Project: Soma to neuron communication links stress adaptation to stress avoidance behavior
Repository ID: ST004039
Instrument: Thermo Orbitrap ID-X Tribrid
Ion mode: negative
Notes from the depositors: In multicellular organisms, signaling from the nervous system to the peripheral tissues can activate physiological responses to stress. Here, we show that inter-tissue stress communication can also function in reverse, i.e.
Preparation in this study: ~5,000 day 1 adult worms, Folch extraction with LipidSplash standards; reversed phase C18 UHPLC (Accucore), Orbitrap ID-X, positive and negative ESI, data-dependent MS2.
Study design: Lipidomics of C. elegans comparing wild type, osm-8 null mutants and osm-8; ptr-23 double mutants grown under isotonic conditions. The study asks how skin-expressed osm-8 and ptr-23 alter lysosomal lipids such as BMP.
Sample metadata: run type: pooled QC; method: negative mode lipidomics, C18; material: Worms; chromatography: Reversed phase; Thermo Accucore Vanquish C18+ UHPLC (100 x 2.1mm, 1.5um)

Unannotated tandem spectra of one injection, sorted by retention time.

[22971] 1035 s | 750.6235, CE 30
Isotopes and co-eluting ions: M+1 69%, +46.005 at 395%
strong: 83.0501 127.0010 127.0399
weak: 255.0698

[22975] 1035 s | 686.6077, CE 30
strong: 626.5959
medium: 383.3677 384.3729 624.5827 625.5889
weak: 254.2212 382.3679 395.3718 396.3755 627.6073

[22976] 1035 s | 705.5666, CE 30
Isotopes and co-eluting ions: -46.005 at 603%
strong: 83.0249
weak: 112.9857 280.0478 551.7221

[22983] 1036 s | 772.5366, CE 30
strong: 148.9524 253.2171 281.2486
medium: 311.2959 339.3269
weak: 140.0124 196.0384 267.2339 282.2526 295.2631

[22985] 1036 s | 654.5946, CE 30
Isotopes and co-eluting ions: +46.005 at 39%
strong: 369.3368 370.3419 412.3802 413.3834 425.3840 654.6015
medium: 253.2183 323.3332 324.3359 424.3805

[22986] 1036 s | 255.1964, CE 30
strong: 255.1977
weak: 182.1374

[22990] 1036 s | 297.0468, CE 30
strong: 163.9545 297.0466
medium: 84.9098 112.1261

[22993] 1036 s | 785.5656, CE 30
strong: 85.8413 112.2862 118.9926 168.0435 361.1341

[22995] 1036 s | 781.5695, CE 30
strong: 100.9334 158.9754
weak: 97.0663 98.9389 112.9856 113.0610 156.9812 157.0505 159.0674

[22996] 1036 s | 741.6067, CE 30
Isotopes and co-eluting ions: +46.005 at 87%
strong: 281.2485
medium: 295.2641
weak: 117.0195 460.3197 464.3157 478.3315

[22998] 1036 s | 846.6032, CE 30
strong: 141.0168 295.2637 772.6212
medium: 168.0429 283.2655 452.4158 453.4193 494.3595 773.6522 786.6519

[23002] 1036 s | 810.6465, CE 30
strong: 143.0710 305.2481
medium: 187.0615 187.0983 187.1341 277.2184 281.2491 291.2344 325.3123
weak: 306.2510

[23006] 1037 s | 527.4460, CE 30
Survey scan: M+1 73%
strong: 527.4478
weak: 58.6058 59.0139 64.8707 74.5401 195.8408 217.5151

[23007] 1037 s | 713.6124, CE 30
strong: 654.6038
medium: 89.0241 369.3369 412.3755
weak: 91.0041 244.8177 253.2202 323.3349 368.3552 424.3824

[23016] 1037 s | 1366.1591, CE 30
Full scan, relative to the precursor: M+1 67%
strong: 281.2485 282.2516
medium: 295.2651 362.6989 743.5794

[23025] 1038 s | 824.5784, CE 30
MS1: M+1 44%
strong: 281.2484
medium: 201.0774 295.2649 303.2329 742.5711
weak: 284.8212 304.2353 464.2457 666.2498

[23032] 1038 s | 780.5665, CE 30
strong: 98.9394 157.0503
medium: 156.9808 172.1720 305.2498 617.3186

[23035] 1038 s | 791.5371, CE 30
strong: 96.0661 107.0575 116.0818 121.0297 132.8211 179.1097 492.8986 670.4368 731.5220 766.4706

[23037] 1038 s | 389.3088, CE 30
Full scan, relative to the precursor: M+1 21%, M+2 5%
strong: 59.0138
medium: 146.0352 285.0929 365.9868

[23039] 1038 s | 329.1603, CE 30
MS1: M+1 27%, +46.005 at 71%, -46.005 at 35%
strong: 59.0139 329.1629
medium: 87.0086 126.8864 143.0703

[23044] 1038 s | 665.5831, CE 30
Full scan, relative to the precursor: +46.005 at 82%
strong: 255.2326 283.2657 622.5747
medium: 137.0984 163.0616 245.3051 411.2559 503.4222

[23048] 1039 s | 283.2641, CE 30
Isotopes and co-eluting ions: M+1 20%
strong: 283.2641
weak: 59.0139

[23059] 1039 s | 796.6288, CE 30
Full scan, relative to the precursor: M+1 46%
strong: 141.0168
medium: 173.0453 654.6097
weak: 102.0540 178.1521 252.9952 265.2642 553.9854 597.3253 655.6173

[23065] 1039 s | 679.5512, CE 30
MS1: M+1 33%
strong: 81.9922 96.0627 127.0003 564.9222

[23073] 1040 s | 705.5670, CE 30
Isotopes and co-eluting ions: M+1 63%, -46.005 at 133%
strong: 135.0915 157.0911 291.2084 350.9925 651.6099

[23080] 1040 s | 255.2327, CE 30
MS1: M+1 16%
strong: 255.2326
weak: 173.0455

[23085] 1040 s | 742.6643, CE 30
strong: 295.2642
medium: 281.2486
weak: 87.0085 282.2521 296.2676 446.3049 464.3158 478.3288

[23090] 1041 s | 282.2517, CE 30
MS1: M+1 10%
strong: 282.2526
weak: 84.9524 88.1062 201.0278 206.0783

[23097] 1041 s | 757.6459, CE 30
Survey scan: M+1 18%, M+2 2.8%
strong: 281.2487
medium: 295.2640
weak: 103.0041 358.8486 549.0707

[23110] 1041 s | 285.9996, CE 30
strong: 59.0138
medium: 161.8244

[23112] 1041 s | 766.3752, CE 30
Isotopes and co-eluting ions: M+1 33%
strong: 100.9335 158.9756 209.0417 295.0246 606.6328

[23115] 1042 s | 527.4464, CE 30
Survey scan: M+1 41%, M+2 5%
strong: 58.7171 61.9882 527.4496
medium: 319.9082

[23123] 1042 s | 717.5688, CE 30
strong: 255.2336 269.2477 657.6134
medium: 106.0567 171.2171 389.2574

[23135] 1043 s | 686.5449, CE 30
strong: 77.6640 100.9339 152.4801 193.9259

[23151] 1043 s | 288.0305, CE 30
strong: 59.0138
medium: 203.9732 227.9730
weak: 185.9631 228.9808

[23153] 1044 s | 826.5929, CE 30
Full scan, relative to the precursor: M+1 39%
strong: 281.2485 295.2643 744.5909
weak: 98.0261 282.2539 296.2674 462.3352 480.3459 745.5955

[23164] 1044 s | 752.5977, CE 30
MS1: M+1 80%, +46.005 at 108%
strong: 752.5994
medium: 100.9338 158.9754
weak: 103.9165 176.0387 341.1533 354.3739 703.3530

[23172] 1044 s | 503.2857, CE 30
strong: 59.0139 447.0752
medium: 68.0031 444.8010

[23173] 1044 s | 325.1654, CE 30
strong: 325.1650 325.2384 325.3140 452.5711 2269.9985
medium: 609.3435

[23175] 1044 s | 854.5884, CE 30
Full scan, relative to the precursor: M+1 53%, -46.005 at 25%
strong: 267.2330
medium: 295.2650 325.3129 772.5876
weak: 109.0906 268.2361 350.7895 372.2820 522.3636

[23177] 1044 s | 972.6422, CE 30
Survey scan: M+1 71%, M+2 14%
strong: 141.0168 158.9754
medium: 159.0663 168.0426 816.6741
weak: 115.0377 142.0203 242.0414 902.5032

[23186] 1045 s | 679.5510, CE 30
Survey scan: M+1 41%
strong: 590.5532
medium: 99.7307 179.6982

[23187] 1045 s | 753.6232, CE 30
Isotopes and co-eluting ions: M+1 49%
strong: 285.3846

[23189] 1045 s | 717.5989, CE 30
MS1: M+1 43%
strong: 269.2478
medium: 86.9897 99.0374 239.0664 255.2337 341.9368 354.9976 439.5380 641.8073 679.9924

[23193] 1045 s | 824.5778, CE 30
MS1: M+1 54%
strong: 295.2642
medium: 742.5775
weak: 91.9667 183.0013 281.2505 295.3077 296.2692 446.3032 464.3179 743.5777

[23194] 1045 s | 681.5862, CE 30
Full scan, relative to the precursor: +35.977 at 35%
strong: 591.5552 622.5780
weak: 254.7391 425.7496 437.5060 490.0537 592.5619 596.4478

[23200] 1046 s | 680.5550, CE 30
strong: 590.5536
medium: 591.5533
weak: 103.9580 151.1924 212.0213 252.2354

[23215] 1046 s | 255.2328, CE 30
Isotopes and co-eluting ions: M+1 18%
strong: 255.2325
weak: 173.0447

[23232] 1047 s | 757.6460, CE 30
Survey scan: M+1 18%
strong: 140.0130 281.2511
medium: 81.2540 95.7675 157.1581

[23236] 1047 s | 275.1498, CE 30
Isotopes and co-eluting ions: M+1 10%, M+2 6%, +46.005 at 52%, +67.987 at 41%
strong: 59.0139 143.0719 275.1519
medium: 57.0342 105.9773 113.0614 163.0007

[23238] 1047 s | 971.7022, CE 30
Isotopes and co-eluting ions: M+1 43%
strong: 141.0168 815.6655
medium: 168.0432
weak: 322.2505 440.5195 744.5953 816.6799

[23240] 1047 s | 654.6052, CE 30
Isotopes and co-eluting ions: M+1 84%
strong: 134.8534 158.9744 322.7230 365.0279 418.4112 451.9765 513.3325 515.2869 550.5146 588.8563

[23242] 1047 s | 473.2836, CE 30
strong: 473.2807
medium: 59.0138
weak: 69.0804 87.0090 469.4193

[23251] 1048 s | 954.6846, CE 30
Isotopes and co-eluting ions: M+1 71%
strong: 141.0168
medium: 446.1551 449.1024 632.5990 812.6677 834.6374 857.3046

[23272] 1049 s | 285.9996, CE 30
strong: 59.0138
medium: 212.8622 258.1495

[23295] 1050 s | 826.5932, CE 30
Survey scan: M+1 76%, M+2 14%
strong: 281.2481 744.5911
medium: 295.2649 480.3491
weak: 184.0558 399.4737

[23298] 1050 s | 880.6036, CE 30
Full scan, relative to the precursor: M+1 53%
strong: 279.2327
medium: 339.3271 798.5994
weak: 279.1938 279.2690 280.2375 452.4115 536.3738 799.6134 844.6945

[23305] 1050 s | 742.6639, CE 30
strong: 295.2640
medium: 281.2488 464.3152
weak: 121.0297 267.2346 295.3073 296.2687 446.3057

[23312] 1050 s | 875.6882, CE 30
strong: 168.0437 801.6558
medium: 125.8873 126.9822 167.8772 178.8339 231.8119 714.8698 802.6646 815.6685

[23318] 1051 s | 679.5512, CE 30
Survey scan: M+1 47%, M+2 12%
strong: 111.1205 134.8770 201.1958 309.2481

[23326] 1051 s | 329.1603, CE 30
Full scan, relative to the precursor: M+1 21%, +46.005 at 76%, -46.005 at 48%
strong: 59.0138 87.0087 311.2210 329.1628
medium: 173.9154

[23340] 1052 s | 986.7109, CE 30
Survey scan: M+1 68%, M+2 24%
strong: 141.0171 452.4148 844.6920 866.6734
medium: 119.0351 211.0988 231.2787 324.7364 853.6938

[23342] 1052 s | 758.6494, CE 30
strong: 121.0291 140.0119 295.2632 636.5984 702.4664
medium: 281.2503 329.3745 395.2563 507.3748

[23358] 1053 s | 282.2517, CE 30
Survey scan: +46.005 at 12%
strong: 282.2513
weak: 74.7985 77.4896 91.5375 95.6729 150.6164

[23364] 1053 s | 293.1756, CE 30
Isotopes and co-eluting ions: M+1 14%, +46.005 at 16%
strong: 193.1602 293.1784
medium: 50.2702 54.4256 72.8071 106.4316 249.1859

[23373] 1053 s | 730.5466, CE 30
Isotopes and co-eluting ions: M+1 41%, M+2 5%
strong: 269.2485 281.2484
weak: 255.2333 256.2373 257.2430 270.2536 283.2657 284.2698 460.3192 478.3313

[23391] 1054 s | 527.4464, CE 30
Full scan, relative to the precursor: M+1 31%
strong: 527.4469
weak: 61.9882 63.2247 67.1356 81.5498 511.5296

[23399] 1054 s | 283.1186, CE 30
strong: 201.0254

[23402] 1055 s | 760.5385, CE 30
strong: 241.2169 269.2489 760.5394
medium: 121.0298 311.2971 339.3290 637.5926 638.5936 703.4637
weak: 108.0931

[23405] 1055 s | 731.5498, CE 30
strong: 269.2480 270.2519 281.2476
medium: 100.9343 164.7955 205.0940 282.2533 478.3316 693.6151
weak: 165.9100

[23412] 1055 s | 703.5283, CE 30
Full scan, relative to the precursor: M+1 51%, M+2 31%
strong: 88.4483 160.5378 318.6907 399.4202

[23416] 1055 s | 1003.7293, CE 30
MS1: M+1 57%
strong: 141.0168 847.6898
medium: 106.9084 168.0441 295.2651 848.6898
weak: 128.0214 136.9408 217.0065

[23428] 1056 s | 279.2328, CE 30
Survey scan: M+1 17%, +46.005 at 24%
strong: 279.2335
weak: 100.1412

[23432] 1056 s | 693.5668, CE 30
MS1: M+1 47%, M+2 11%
strong: 100.7139 130.4520 131.3555 136.3590 184.2560 393.4124 407.6354 432.7672

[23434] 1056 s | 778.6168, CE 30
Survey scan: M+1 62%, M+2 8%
strong: 141.0168
medium: 478.2421
weak: 147.6452 158.9749

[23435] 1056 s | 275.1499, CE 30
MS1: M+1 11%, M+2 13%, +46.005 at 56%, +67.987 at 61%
strong: 59.0139 143.0718 275.1519
medium: 87.0087 99.0451 161.0831 254.0464

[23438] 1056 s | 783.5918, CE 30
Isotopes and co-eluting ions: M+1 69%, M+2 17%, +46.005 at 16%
strong: 145.0507 178.0634 309.2797 723.5737 724.5784
medium: 87.0094 170.0216 198.8467 204.0925 310.2825

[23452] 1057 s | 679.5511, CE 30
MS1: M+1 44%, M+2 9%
strong: 75.9225 86.5682 160.7812 164.7791 199.0987 459.3518

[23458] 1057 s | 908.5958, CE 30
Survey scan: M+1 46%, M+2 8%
strong: 295.2642 744.5925
medium: 745.5981
weak: 100.9337 287.0080 296.2693 466.3361 584.7995 665.3145 769.8519

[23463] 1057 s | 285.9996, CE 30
strong: 59.0138
medium: 192.9153

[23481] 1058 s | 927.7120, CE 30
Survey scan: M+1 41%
strong: 206.0967 212.8429 243.9587 320.6574 348.1919 392.1009

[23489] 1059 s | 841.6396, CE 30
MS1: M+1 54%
strong: 173.0464 251.3025 295.2643 309.2804 714.1612 757.8633

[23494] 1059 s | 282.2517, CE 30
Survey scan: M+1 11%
strong: 282.2514
weak: 57.0344 59.6009 75.1681 115.3524

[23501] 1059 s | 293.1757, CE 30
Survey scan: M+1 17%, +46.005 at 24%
strong: 193.1604 249.1844 293.1777
medium: 68.9236 140.0239 253.0775

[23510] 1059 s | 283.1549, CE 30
strong: 201.0260 283.1554

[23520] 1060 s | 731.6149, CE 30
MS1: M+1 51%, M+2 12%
strong: 281.2478 282.2526 671.6307
medium: 209.0079 269.2503 270.2518 581.8862

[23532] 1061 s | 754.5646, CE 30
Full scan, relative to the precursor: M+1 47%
strong: 100.9334 158.9755
medium: 121.0292 467.9360

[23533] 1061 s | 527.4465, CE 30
strong: 527.4473
weak: 61.9883 81.9349 85.0098 100.9335 121.0299 176.1869

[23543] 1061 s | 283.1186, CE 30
strong: 201.0243

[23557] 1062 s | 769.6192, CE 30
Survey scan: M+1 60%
strong: 87.4318 92.4142 127.4498 257.1652 302.6370 374.3085

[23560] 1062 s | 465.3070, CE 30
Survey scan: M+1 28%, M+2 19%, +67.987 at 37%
strong: 59.0138
medium: 405.2892
weak: 52.0670 61.9886

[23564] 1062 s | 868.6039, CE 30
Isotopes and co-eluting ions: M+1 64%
strong: 281.2486
medium: 325.3117 786.6014
weak: 140.0119 281.1904 281.2086 282.2529 295.2648 522.3572 787.6106

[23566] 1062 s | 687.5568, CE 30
strong: 100.9339 304.1205 522.2391 627.6038

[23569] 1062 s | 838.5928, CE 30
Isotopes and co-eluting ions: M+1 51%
strong: 309.2801
medium: 281.2488 295.2640 756.5931
weak: 105.0194 310.2847 446.3114 464.3139 654.4123 757.5876

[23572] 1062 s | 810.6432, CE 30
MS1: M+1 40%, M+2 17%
strong: 141.0164 173.0455
medium: 111.0057 318.0552 538.6644 668.6181

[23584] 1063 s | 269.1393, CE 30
strong: 217.7499

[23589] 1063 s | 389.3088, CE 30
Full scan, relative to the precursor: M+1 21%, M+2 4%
strong: 59.0138
weak: 57.0349 113.0609 143.0709

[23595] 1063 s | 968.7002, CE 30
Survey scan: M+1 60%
strong: 141.0167 826.6710
medium: 646.6147 664.6194 848.6594
weak: 179.0571 244.7543 470.4117 518.6312 787.2764

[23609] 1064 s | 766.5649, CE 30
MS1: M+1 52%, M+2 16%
strong: 100.9334 158.9753
weak: 97.0657 101.9340 115.9211 159.0660 159.9768

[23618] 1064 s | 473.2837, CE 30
strong: 473.2827
medium: 52.5875 59.0139
weak: 73.6504 144.0451
